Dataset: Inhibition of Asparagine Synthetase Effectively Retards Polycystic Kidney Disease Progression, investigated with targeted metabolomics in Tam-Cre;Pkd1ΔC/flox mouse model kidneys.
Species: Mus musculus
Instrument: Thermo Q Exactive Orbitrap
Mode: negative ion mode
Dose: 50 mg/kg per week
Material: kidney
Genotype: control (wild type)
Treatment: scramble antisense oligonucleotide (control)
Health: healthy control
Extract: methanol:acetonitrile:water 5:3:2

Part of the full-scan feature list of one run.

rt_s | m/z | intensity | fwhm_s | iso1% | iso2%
44 | 224.978 | 7.2e5 | 5 | - | -
44 | 570.923 | 5.1e5 | 5 | - | -
44 | 420.932 | 4.7e5 | 5 | - | -
44 | 376.927 | 3.9e5 | 5 | - | -
44 | 600.913 | 2.0e5 | 5 | - | -
44 | 474.904 | 1.8e5 | 5 | - | -
44 | 130.958 | 1.3e5 | 6 | - | -
44 | 362.911 | 1.2e5 | 5 | - | -
44 | 624.895 | 1.1e5 | 5 | - | -
44 | 392.901 | 1.1e5 | 5 | - | -
44 | 914.909 | 8.9e4 | 4 | - | -
44 | 303.988 | 8.9e4 | 2 | - | -
44 | 91.004 | 8.4e4 | 26 | - | -
44 | 653.929 | 7.9e4 | 5 | - | -
44 | 722.872 | 7.8e4 | 4 | - | -
44 | 682.956 | 7.2e4 | 3 | - | -
44 | 512.902 | 6.8e4 | 4 | - | -
44 | 278.950 | 3.9e5 | 6 | - | -
44 | 458.930 | 3.6e5 | 5 | - | -
44 | 556.907 | 3.5e5 | 5 | - | -
44 | 405.962 | 2.0e5 | 5 | - | -
44 | 127.004 | 1.9e5 | 5 | - | -
44 | 608.921 | 1.7e5 | 5 | - | -
44 | 832.906 | 1.6e5 | 4 | - | -
44 | 586.937 | 1.4e5 | 5 | - | -
44 | 323.959 | 1.1e5 | 5 | - | -
44 | 213.086 | 1.1e5 | 5 | - | -
44 | 293.969 | 1.0e5 | 5 | - | -
44 | 207.969 | 1.0e5 | 2 | - | -
44 | 518.949 | 9.8e4 | 4 | - | -
44 | 490.917 | 9.7e4 | 5 | - | -
44 | 599.957 | 8.1e4 | 4 | - | -
44 | 73.029 | 7.6e4 | 2 | - | -
44 | 226.976 | 7.6e4 | 5 | - | -
44 | 228.049 | 5.9e4 | 2 | - | -
44 | 532.925 | 1.5e5 | 2 | - | -
44 | 338.929 | 1.4e5 | 5 | - | -
44 | 504.933 | 1.2e5 | 4 | - | -
44 | 263.097 | 1.0e5 | 4 | - | -
44 | 241.092 | 7.4e4 | 4 | - | -
44 | 239.115 | 6.9e4 | 2 | - | -
44 | 112.052 | 6.2e4 | 3 | - | -
44 | 750.903 | 1.9e5 | 5 | - | -
45 | 638.910 | 2.5e5 | 5 | - | -
45 | 308.980 | 2.4e5 | 5 | - | -
45 | 444.915 | 1.8e5 | 5 | - | -
45 | 541.937 | 7.2e4 | 4 | - | -
45 | 234.981 | 1.6e5 | 5 | - | -
45 | 294.924 | 1.5e5 | 5 | - | -
45 | 742.916 | 1.2e5 | 5 | - | -
45 | 826.877 | 8.1e4 | 3 | - | -
45 | 571.926 | 7.7e4 | 3 | - | -
45 | 283.264 | 6.3e4 | 3 | - | -
45 | 668.900 | 2.0e5 | 4 | - | -
45 | 556.946 | 1.6e5 | 5 | - | -
45 | 474.943 | 1.6e5 | 5 | - | -
45 | 674.929 | 1.5e5 | 5 | - | -
45 | 658.955 | 1.2e5 | 5 | - | -
45 | 802.916 | 1.1e5 | 5 | - | -
45 | 426.961 | 1.1e5 | 4 | - | -
45 | 480.933 | 9.9e4 | 5 | - | -
45 | 239.997 | 9.2e4 | 5 | - | -
45 | 337.975 | 8.4e4 | 5 | - | -
45 | 528.913 | 7.5e4 | 4 | - | -
45 | 548.920 | 7.3e4 | 3 | - | -
45 | 648.893 | 5.9e4 | 2 | - | -
46 | 428.977 | 3.4e5 | 4 | - | -
46 | 322.000 | 3.0e5 | 5 | - | -
46 | 210.963 | 2.6e5 | 5 | - | -
46 | 332.958 | 2.5e5 | 4 | - | -
46 | 135.031 | 2.1e5 | 2 | - | -
46 | 487.965 | 1.9e5 | 5 | - | -
46 | 736.887 | 1.3e5 | 4 | - | -
46 | 654.884 | 1.2e5 | 4 | - | -
46 | 564.895 | 1.1e5 | 5 | - | -
46 | 840.893 | 9.8e4 | 3 | - | -
46 | 854.909 | 8.5e4 | 2 | - | -
46 | 856.867 | 8.5e4 | 3 | - | -
46 | 684.914 | 7.6e4 | 4 | - | -
46 | 640.908 | 7.5e4 | 4 | - | -
46 | 558.904 | 7.4e4 | 5 | - | -
46 | 196.947 | 7.2e4 | 2 | - | -
46 | 278.996 | 6.0e4 | 2 | - | -
46 | 760.848 | 5.7e4 | 4 | - | -
46 | 308.940 | 4.5e5 | 5 | - | -
46 | 389.988 | 3.8e5 | 5 | - | -
46 | 345.016 | 2.9e5 | 6 | - | -
46 | 362.948 | 2.8e5 | 4 | - | -
46 | 166.994 | 2.6e5 | 6 | - | -
46 | 458.967 | 2.4e5 | 5 | - | -
46 | 414.962 | 1.8e5 | 4 | - | -
46 | 518.909 | 1.5e5 | 4 | - | -
46 | 756.932 | 1.4e5 | 2 | - | -
46 | 583.984 | 1.4e5 | 4 | - | -
46 | 338.969 | 1.4e5 | 5 | - | -
46 | 614.928 | 1.3e5 | 4 | - | -
46 | 590.967 | 1.2e5 | 2 | - | -
46 | 442.935 | 1.1e5 | 3 | - | -
46 | 524.995 | 1.1e5 | 5 | - | -
46 | 240.992 | 1.0e5 | 5 | - | -
